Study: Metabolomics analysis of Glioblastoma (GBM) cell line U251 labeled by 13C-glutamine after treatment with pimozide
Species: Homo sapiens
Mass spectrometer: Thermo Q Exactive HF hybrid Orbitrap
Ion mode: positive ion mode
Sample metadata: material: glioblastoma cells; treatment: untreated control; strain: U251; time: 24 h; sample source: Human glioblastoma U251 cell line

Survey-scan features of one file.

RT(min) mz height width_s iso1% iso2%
20.46 311.219 2.0e5 2 19 -
20.52 369.124 5.1e5 4 - -
20.52 386.151 2.4e5 3 26 -
20.57 322.294 1.9e5 4 22 -
20.57 283.224 1.7e5 4 16 -
20.59 113.096 1.7e5 2 - -
20.62 283.263 1.7e5 6 20 -
20.62 328.263 6.8e5 2 24 4
20.63 228.232 7.4e5 5 14 -
20.64 370.294 6.3e5 4 17 -
20.64 414.321 1.7e5 4 30 -
20.64 331.224 1.5e5 4 20 -
20.69 425.214 3.3e5 2 22 -
20.69 403.232 1.6e5 2 24 -
20.70 339.288 1.4e5 3 23 -
20.90 628.192 2.1e5 8 - -
20.93 292.284 1.7e5 6 - -
20.95 380.198 1.5e5 2 - -
20.95 363.171 3.8e5 2 24 -
20.96 251.046 9.6e5 3 14 -
20.96 385.153 1.9e5 3 25 -
20.98 311.255 1.9e5 10 - -
20.98 463.130 4.4e5 2 41 30
20.98 480.156 4.1e5 2 41 30
20.98 485.112 2.8e5 2 44 29
20.98 306.300 1.4e5 11 - -
21.03 292.284 7.7e5 2 18 -
21.03 275.257 7.5e5 2 17 -
21.03 424.363 2.8e5 3 26 -
21.03 319.283 1.1e6 2 21 -
21.04 341.265 5.4e5 2 22 -
21.04 363.309 1.7e5 2 21 -
21.08 242.247 5.0e5 3 17 -
21.11 402.321 1.5e5 2 19 -
21.17 333.299 3.3e5 5 22 -
21.17 311.164 1.5e5 2 25 -
21.17 350.325 4.1e5 5 22 -
21.18 311.294 2.9e5 4 19 -
21.18 333.275 1.6e5 3 22 -
21.30 107.070 1.7e5 5 - -
